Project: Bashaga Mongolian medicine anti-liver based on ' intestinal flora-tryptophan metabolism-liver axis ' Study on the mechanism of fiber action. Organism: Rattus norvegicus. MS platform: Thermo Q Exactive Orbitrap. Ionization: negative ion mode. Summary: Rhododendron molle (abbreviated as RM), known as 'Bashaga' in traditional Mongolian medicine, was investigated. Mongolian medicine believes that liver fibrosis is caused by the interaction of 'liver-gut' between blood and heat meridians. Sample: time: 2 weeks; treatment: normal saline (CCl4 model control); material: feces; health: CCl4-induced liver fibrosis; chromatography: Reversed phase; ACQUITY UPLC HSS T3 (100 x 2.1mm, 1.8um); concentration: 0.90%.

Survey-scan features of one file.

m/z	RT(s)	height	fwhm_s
195.8101	673	1.6e5	26
180.8404	673	7.7e4	21
199.9110	673	7.1e4	21
313.1744	673	6.9e4	28
425.3633	673	6.2e4	15
204.9238	673	6.1e4	34
236.8166	675	4.0e5	41
226.8298	675	3.4e5	92
235.8196	675	2.8e5	11
138.8889	675	2.3e5	26
465.3584	675	2.2e5	11
396.1460	675	2.0e5	30
497.2943	675	1.8e5	17
232.8251	675	1.5e5	15
457.3279	675	1.4e5	6
237.8168	675	1.2e5	13
227.8299	675	6.1e4	13
213.9906	675	2.9e4	47
154.8675	675	2.3e4	26
224.8264	675	2.0e4	13
115.9154	677	2.5e5	28
146.9266	677	1.1e5	47
557.3143	677	9.8e4	8
268.7790	677	8.4e4	21
459.8575	677	8.4e4	21
289.9022	677	6.5e4	34
204.9314	677	6.4e4	47
266.9845	677	6.2e4	21
456.8814	677	3.4e4	45
167.8357	677	3.1e4	19
162.0186	677	2.9e4	32
102.9306	679	2.8e5	36
160.0240	679	2.3e5	49
176.8423	679	1.6e5	15
367.9181	679	1.6e5	28
549.0868	679	1.5e5	6
271.9788	679	1.5e5	64
356.0470	679	1.5e5	13
313.1644	679	1.4e5	24
115.9525	679	1.3e5	13
297.9653	679	1.2e5	15
177.9076	679	1.2e5	17
299.9309	679	1.2e5	43
265.9445	679	9.2e4	11
402.1448	679	8.3e4	11
216.9441	679	7.4e4	9
171.0654	679	4.7e4	15
461.8306	679	3.9e4	17
163.9168	679	3.7e4	13
262.9502	679	3.0e4	36
605.8608	679	2.8e4	8
404.9247	679	2.8e4	28
188.9489	679	2.4e4	15
142.9279	681	4.5e5	58
133.9224	681	2.6e5	30
178.8428	681	1.5e5	19
328.0523	681	1.3e5	13
193.0862	681	1.1e5	107
130.9278	681	1.0e5	15
326.1875	681	1.0e5	11
128.9273	681	8.4e4	13
444.0871	681	7.9e4	9
129.0181	681	7.3e4	15
134.9355	681	7.1e4	15
136.0253	681	6.6e4	15
144.9165	681	6.5e4	13
573.4518	681	6.4e4	21
134.9206	681	6.3e4	38
145.9178	681	6.0e4	28
442.8670	681	6.0e4	21
603.4626	681	5.8e4	41
130.0399	681	5.7e4	19
507.4418	681	5.5e4	13
457.8385	681	2.2e4	26
115.9237	684	3.1e5	47
216.8799	684	3.0e5	23
356.9564	684	2.4e5	81
218.8760	684	1.6e5	32
248.9215	684	1.4e5	45
485.2825	684	1.3e5	32
221.0815	684	1.2e5	30
115.8858	684	1.1e5	28
115.9249	684	1.1e5	43
374.8796	684	9.9e4	53
199.8042	684	9.8e4	19
115.9272	684	6.9e4	13
483.2424	684	6.0e4	13
376.8765	684	5.7e4	34
283.9185	684	5.7e4	13
169.8332	684	5.4e4	17
365.9525	684	2.2e4	21
202.9282	686	7.7e4	26
537.8731	686	7.7e4	15
115.9538	686	7.5e4	17
286.8836	688	1.3e5	41
663.3563	688	7.6e4	11
220.8724	688	5.6e4	23
393.2679	688	3.0e4	9
219.8246	688	3.0e4	23
371.8612	690	2.5e5	28
456.8390	690	2.0e5	47
519.2417	690	1.7e5	15
626.7937	690	1.5e5	21
629.8126	690	9.3e4	28
173.9647	690	8.9e4	9
544.8349	690	8.5e4	13
596.9643	690	7.5e4	11
270.7782	690	7.5e4	21
552.8974	690	6.3e4	21
594.9673	690	6.3e4	11
524.8687	690	6.1e4	15
173.9254	690	5.7e4	15
663.7230	690	5.6e4	15
200.8507	690	5.2e4	34
493.7690	690	4.7e4	26
119.0237	690	4.1e4	21
285.8415	690	2.7e4	15
198.8637	692	2.7e5	30
593.4781	692	1.4e5	13
541.8165	692	1.4e5	26
408.7910	692	9.5e4	17
244.8484	692	8.8e4	17
224.8265	692	4.7e4	11
270.9317	692	2.2e4	21
459.3482	694	4.8e5	6
131.0352	694	1.1e5	15
238.8353	694	5.0e4	24
149.9966	694	2.4e4	17
332.9319	696	2.6e5	73
253.7936	696	2.2e5	21
118.9256	696	2.1e5	13
255.7909	696	1.5e5	19
526.9115	696	1.5e5	75
202.8567	696	1.4e5	21
614.9525	696	1.2e5	19
310.8417	696	1.0e5	34
186.9106	696	9.9e4	19
251.0001	696	9.5e4	56
227.9061	696	9.3e4	34
592.4656	696	6.4e4	24
482.7915	696	6.1e4	19
245.0025	696	5.1e4	19
386.2373	696	4.9e4	13
239.9447	696	4.7e4	26
694.8235	696	4.5e4	13
334.9744	699	1.1e5	45
397.8136	699	1.0e5	21
560.9212	699	7.8e4	15
904.8528	699	7.0e4	9
146.9586	699	6.8e4	19
254.7939	699	6.1e4	15
711.7710	699	4.8e4	36
343.9208	699	4.5e4	26
231.8990	699	4.4e4	26
146.9177	699	3.4e4	13
261.8388	699	2.3e4	28
372.8609	699	2.3e4	19
235.8435	701	5.9e4	23
578.7457	701	4.3e4	24
295.9229	701	4.2e4	17
163.0252	701	3.9e4	30
136.8619	701	1.8e4	28
366.9398	703	2.8e5	21
558.9245	703	2.5e5	19
148.9691	703	1.6e5	81
509.2942	703	5.4e4	11
226.8007	703	4.6e4	17
566.1007	703	4.0e4	45
251.7989	703	2.2e4	17
525.3253	705	1.5e5	11
368.9369	705	1.0e5	15
159.8858	705	9.7e4	26
566.2768	705	8.9e4	13
223.8718	705	6.1e4	24
200.9540	705	5.8e4	13
400.8566	705	5.6e4	11
471.2787	705	5.4e4	9
283.9182	705	5.3e4	13
265.9448	705	4.7e4	9
348.9257	705	4.4e4	17
165.0220	705	2.0e4	26
181.0136	705	1.8e4	19
353.0281	705	1.8e4	9
237.0612	709	3.5e4	13
353.2002	711	1.9e5	11
341.2696	711	6.0e4	13
146.9708	711	5.7e4	62
141.9227	714	4.1e5	77
441.9339	714	2.3e5	81
365.9025	714	1.4e5	79
505.2630	714	1.4e5	9
511.2735	714	1.2e5	9
611.8887	714	1.1e5	28
502.8503	714	9.2e4	62
696.8661	714	7.9e4	47
417.8726	714	7.1e4	71
507.3145	714	6.1e4	13
419.9519	714	5.2e4	26
161.8837	714	4.2e4	9
279.0094	714	4.1e4	19
